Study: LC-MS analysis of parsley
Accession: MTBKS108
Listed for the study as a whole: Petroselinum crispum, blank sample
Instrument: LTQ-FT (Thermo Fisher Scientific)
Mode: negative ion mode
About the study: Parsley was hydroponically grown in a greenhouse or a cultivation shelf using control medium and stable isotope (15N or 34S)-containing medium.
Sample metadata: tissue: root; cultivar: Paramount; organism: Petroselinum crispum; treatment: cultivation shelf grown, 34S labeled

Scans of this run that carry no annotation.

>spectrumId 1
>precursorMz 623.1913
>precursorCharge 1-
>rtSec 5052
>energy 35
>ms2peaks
339.188 [6]
459.280 [31]
503.144 [100]

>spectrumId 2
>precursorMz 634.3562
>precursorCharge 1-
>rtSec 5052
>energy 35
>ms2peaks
256.914 [5]
302.140 [16]
323.249 [10]
328.986 [10]
342.100 [8]
346.185 [8]
381.192 [8]
438.151 [7]
452.403 [100]
462.239 [10]
505.242 [15]
514.115 [19]
519.664 [11]
520.551 [6]
543.946 [8]
549.791 [16]
588.081 [10]
590.279 [39]
596.309 [12]
598.543 [16]
599.665 [33]
600.539 [10]
602.447 [24]
606.559 [13]
616.276 [78]
617.308 [55]

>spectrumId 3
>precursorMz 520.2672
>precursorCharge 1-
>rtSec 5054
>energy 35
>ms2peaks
152.924 [7]
433.287 [100]

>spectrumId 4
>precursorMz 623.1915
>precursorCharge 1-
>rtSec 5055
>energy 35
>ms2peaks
339.154 [4]
459.254 [20]
460.343 [10]
503.137 [100]
504.120 [30]

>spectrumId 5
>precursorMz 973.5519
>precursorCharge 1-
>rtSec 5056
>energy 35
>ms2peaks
356.931 [16]
420.237 [60]
483.210 [38]
509.024 [21]
521.505 [21]
536.480 [25]
683.625 [45]
722.295 [54]
796.222 [41]
824.491 [25]
827.266 [6]
840.716 [45]
854.544 [29]
887.464 [100]
898.894 [14]
938.397 [21]

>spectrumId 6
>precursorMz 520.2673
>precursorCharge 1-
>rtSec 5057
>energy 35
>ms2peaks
153.011 [7]
433.314 [100]

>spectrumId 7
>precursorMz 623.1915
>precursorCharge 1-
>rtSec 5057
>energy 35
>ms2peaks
339.139 [5]
459.253 [22]
460.235 [9]
503.122 [100]
504.198 [30]

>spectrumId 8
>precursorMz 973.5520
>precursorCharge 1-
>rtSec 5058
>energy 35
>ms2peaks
312.213 [33]
424.269 [12]
459.694 [7]
483.525 [7]
510.915 [48]
542.536 [31]
701.921 [71]
780.367 [8]
791.337 [16]
837.991 [25]
863.939 [100]
906.301 [33]
912.637 [9]
921.000 [11]
942.810 [23]
944.381 [28]

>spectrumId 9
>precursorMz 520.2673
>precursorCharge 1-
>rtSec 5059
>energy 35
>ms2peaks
153.020 [9]
433.286 [100]

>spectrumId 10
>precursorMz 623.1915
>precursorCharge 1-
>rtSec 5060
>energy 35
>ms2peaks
339.136 [5]
459.251 [21]
460.302 [10]
503.165 [100]
504.187 [33]

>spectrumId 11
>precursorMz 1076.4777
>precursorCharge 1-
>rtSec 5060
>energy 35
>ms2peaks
377.148 [7]
767.627 [17]
777.266 [12]
808.640 [18]
820.680 [40]
956.634 [13]
993.343 [18]
1014.724 [13]
1031.628 [28]
1040.358 [58]
1058.291 [100]

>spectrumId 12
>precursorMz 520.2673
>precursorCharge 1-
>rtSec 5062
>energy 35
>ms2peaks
152.906 [12]
433.321 [64]
434.289 [100]

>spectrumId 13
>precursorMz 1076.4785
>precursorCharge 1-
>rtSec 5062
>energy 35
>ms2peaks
435.339 [23]
465.968 [17]
502.706 [23]
673.370 [100]
718.129 [24]
745.956 [66]
746.564 [31]
847.135 [59]
892.116 [39]
942.135 [73]
958.680 [7]
1007.075 [31]
1032.873 [97]

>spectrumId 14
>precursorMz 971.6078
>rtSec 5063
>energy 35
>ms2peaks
452.424 [100]
935.405 [4]
953.761 [4]

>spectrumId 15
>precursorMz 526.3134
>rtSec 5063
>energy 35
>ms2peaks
466.413 [100]
482.502 [4]
509.404 [16]

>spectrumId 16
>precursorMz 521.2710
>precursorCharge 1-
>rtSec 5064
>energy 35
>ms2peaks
152.947 [10]
433.336 [50]
434.343 [100]
453.461 [4]

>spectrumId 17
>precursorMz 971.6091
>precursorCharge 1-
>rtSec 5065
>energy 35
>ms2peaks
452.328 [100]
953.235 [7]

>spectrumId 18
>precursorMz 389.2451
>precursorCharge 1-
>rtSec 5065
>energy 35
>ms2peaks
343.288 [20]
371.301 [100]
372.252 [14]
373.355 [10]

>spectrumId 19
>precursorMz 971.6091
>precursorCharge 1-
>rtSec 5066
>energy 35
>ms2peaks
452.443 [100]
453.378 [65]
850.344 [5]
912.489 [8]
925.825 [6]
937.121 [10]

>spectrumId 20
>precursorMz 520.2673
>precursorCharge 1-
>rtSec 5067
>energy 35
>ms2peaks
152.971 [9]
433.362 [50]
434.396 [100]
453.368 [7]

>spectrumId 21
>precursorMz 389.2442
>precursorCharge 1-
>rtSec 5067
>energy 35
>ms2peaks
343.309 [18]
345.173 [8]
371.414 [100]
372.410 [13]
373.404 [14]

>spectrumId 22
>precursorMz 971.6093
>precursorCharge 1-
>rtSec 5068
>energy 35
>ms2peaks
452.344 [100]

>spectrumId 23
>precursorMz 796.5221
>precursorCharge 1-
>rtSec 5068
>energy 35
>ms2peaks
339.159 [8]
424.394 [22]
452.203 [25]
453.346 [15]
465.553 [6]
495.300 [41]
511.251 [18]
540.622 [33]
545.339 [21]
554.431 [14]
558.273 [12]
581.360 [7]
593.729 [9]
605.212 [53]
647.560 [16]
650.276 [18]
697.690 [8]
732.185 [58]
750.422 [100]
751.049 [32]
752.020 [19]
760.738 [17]
763.309 [11]
764.806 [22]

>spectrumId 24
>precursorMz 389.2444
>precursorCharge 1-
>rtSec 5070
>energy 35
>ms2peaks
343.294 [17]
371.297 [100]
372.243 [15]
373.406 [12]

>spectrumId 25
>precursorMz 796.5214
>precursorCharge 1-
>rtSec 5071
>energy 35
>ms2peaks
267.124 [13]
307.327 [14]
338.957 [31]
351.295 [7]
415.141 [13]
453.207 [37]
465.504 [9]
478.231 [7]
509.232 [9]
523.486 [6]
542.546 [12]
732.063 [22]
733.856 [12]
735.582 [6]
737.005 [7]
750.412 [100]
751.322 [26]
778.505 [11]
779.172 [42]
780.115 [30]

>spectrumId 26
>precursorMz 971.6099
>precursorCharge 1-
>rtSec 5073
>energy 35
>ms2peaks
452.224 [99]
453.265 [100]
511.258 [11]
555.485 [9]
730.155 [12]
788.609 [22]
789.313 [7]
809.533 [7]
936.248 [12]
940.363 [7]

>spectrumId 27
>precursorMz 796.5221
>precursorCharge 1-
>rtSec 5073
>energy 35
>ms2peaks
308.275 [30]
310.247 [31]
451.989 [13]
454.290 [9]
473.991 [15]
485.694 [27]
497.559 [10]
503.393 [52]
558.365 [59]
634.000 [50]
693.070 [29]
695.812 [25]
698.217 [11]
724.607 [47]
731.090 [31]
732.394 [59]
745.161 [27]
750.457 [100]
751.134 [45]
752.387 [58]
760.693 [40]
764.378 [11]
778.132 [65]
779.099 [19]
779.712 [10]

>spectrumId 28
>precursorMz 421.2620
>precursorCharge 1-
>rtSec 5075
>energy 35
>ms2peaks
199.166 [7]
213.115 [7]
255.286 [5]
281.324 [5]
325.387 [48]
339.417 [53]
341.206 [22]
349.402 [10]
357.267 [100]
361.177 [9]
375.000 [44]
377.200 [14]
403.427 [26]
406.277 [22]
419.349 [7]

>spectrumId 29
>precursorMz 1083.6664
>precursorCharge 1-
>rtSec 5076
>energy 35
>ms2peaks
633.030 [63]
694.633 [32]
750.666 [10]
809.751 [20]
841.543 [37]
873.540 [35]
945.365 [100]
980.802 [13]
997.456 [57]
1005.882 [35]
1039.124 [29]

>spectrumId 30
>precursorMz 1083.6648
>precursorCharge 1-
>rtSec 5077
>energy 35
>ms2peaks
563.843 [70]
564.942 [59]
636.542 [81]
752.762 [100]
753.375 [23]
771.710 [70]
785.195 [32]
787.448 [13]
808.315 [47]
810.232 [11]
841.564 [36]
945.487 [100]
955.007 [14]
987.293 [30]
1010.894 [54]
1039.235 [65]

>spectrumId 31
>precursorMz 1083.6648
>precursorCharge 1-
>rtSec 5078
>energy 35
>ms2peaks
504.716 [21]
564.502 [13]
600.452 [7]
699.756 [77]
745.484 [98]
771.442 [29]
936.968 [34]
945.189 [55]
946.629 [100]
949.265 [12]
1039.841 [23]
1045.733 [11]
1066.391 [29]
1069.584 [22]

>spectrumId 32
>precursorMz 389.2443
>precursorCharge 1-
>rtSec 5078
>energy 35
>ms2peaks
235.861 [4]
302.029 [14]
328.267 [11]
344.184 [20]
346.269 [38]
361.034 [6]
371.365 [49]
372.318 [100]
374.337 [21]
375.357 [7]

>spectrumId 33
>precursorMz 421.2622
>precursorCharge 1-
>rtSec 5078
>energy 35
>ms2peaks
227.139 [5]
229.124 [4]
291.360 [6]
325.263 [12]
339.344 [20]
357.395 [100]
365.305 [7]
374.967 [7]
377.308 [17]
380.014 [8]
385.117 [4]
403.366 [26]
405.273 [10]
406.326 [24]

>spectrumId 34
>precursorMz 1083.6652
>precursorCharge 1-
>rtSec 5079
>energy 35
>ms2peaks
564.426 [22]
599.182 [10]
659.341 [5]
691.275 [18]
751.045 [12]
754.736 [13]
770.270 [22]
771.781 [10]
775.366 [35]
873.485 [10]
889.720 [11]
919.450 [5]
945.406 [100]
959.470 [12]
994.794 [6]
1005.415 [7]
1014.682 [9]
1039.844 [6]
1051.450 [36]

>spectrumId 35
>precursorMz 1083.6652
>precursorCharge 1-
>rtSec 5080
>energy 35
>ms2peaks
347.042 [85]
752.667 [38]
762.674 [92]
812.351 [16]
946.350 [100]

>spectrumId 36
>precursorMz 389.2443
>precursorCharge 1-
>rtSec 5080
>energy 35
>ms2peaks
134.126 [7]
262.229 [5]
344.157 [6]
346.406 [22]
358.336 [8]
371.342 [34]
372.290 [100]
373.326 [44]

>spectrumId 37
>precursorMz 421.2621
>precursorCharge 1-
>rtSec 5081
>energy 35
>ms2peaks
241.240 [6]
321.352 [7]
325.321 [38]
335.110 [5]
339.296 [27]
347.161 [7]
354.363 [4]
357.336 [100]
375.109 [16]
377.442 [7]
403.217 [23]
406.168 [24]

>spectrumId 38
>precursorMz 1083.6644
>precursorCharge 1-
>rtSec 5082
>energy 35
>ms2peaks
486.411 [18]
504.205 [15]
769.152 [56]
904.628 [28]
920.403 [51]
928.664 [13]
945.525 [13]
946.506 [100]
964.183 [29]
1021.249 [89]
1036.601 [28]
1040.632 [17]
1066.091 [12]

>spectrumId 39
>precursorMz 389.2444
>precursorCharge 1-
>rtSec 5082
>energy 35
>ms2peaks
326.124 [5]
328.076 [4]
344.278 [18]
346.370 [13]
371.341 [23]
372.318 [100]
373.442 [24]
374.364 [10]

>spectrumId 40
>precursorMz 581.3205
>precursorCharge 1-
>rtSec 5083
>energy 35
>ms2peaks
267.892 [6]
315.267 [7]
333.026 [4]
339.104 [5]
468.973 [7]
475.757 [5]
499.372 [7]
504.384 [100]
519.470 [10]
534.980 [13]
553.380 [8]

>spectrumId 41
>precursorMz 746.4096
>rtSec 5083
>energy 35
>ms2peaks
356.682 [7]
411.417 [10]
461.420 [15]
466.203 [7]
474.075 [5]
492.425 [11]
545.924 [7]
549.775 [10]
574.101 [12]
599.835 [15]
601.613 [6]
624.779 [20]
658.604 [11]
672.973 [23]
682.054 [13]
685.825 [4]
692.268 [13]
701.569 [14]
702.550 [100]
711.901 [6]
716.422 [13]
728.575 [20]
732.255 [18]

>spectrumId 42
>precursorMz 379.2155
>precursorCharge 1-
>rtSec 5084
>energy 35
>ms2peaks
217.216 [5]
221.055 [12]
243.182 [8]
255.268 [14]
316.913 [22]
331.210 [11]
335.155 [85]
341.093 [24]
361.273 [100]
361.939 [5]
369.720 [20]

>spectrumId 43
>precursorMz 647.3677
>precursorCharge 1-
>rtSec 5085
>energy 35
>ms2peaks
504.439 [100]
601.084 [6]

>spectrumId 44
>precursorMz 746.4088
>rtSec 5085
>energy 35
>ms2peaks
248.301 [64]
276.088 [10]
311.201 [15]
343.305 [11]
368.362 [21]
385.297 [11]
402.985 [100]
404.315 [13]
429.476 [21]
469.268 [55]
493.388 [40]
504.378 [41]
505.602 [12]
510.356 [14]
522.525 [46]
524.618 [23]
561.470 [20]
600.627 [66]
625.795 [85]
632.839 [20]
659.935 [22]
681.967 [63]
683.575 [11]
690.049 [82]
700.557 [71]
701.669 [41]
702.842 [33]
728.098 [49]

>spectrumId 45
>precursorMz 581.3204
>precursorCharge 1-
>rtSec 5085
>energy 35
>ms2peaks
280.829 [5]
305.234 [5]
321.066 [9]
333.134 [5]
437.264 [4]
441.358 [5]
504.497 [100]
545.580 [5]
563.236 [14]
564.240 [5]

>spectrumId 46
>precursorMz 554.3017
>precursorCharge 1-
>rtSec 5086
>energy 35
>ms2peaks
504.391 [100]
508.193 [5]
536.284 [7]

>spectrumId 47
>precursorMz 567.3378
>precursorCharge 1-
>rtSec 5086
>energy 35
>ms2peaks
505.532 [13]
506.616 [24]
507.382 [100]

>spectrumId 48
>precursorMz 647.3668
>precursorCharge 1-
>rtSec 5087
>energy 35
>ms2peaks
504.388 [100]
601.217 [5]
603.780 [5]
628.925 [5]

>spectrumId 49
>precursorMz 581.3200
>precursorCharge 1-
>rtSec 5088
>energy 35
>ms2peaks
252.908 [10]
279.242 [6]
302.021 [4]
415.319 [11]
494.169 [6]
499.323 [7]
504.330 [100]
509.759 [5]
519.302 [9]
537.464 [15]
545.106 [13]
551.600 [6]
562.393 [4]
563.321 [4]
564.376 [6]

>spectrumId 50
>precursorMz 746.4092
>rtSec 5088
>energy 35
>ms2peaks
342.389 [12]
403.218 [18]
465.516 [36]
471.752 [10]
473.096 [25]
475.496 [12]
478.369 [12]
480.041 [33]
493.387 [14]
548.553 [8]
600.716 [17]
601.637 [34]
619.490 [35]
649.340 [12]
671.556 [21]
672.478 [22]
681.765 [22]
682.378 [36]
684.617 [100]
699.771 [16]
701.583 [16]
702.360 [74]
710.384 [17]
729.210 [27]

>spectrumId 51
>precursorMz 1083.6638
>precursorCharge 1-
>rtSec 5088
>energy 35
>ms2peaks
625.315 [25]
773.251 [38]
851.413 [63]
891.479 [28]
943.728 [53]
966.505 [100]
970.255 [27]
981.634 [25]
1016.301 [85]
1024.994 [94]
1063.459 [99]
1068.231 [79]
1081.110 [47]
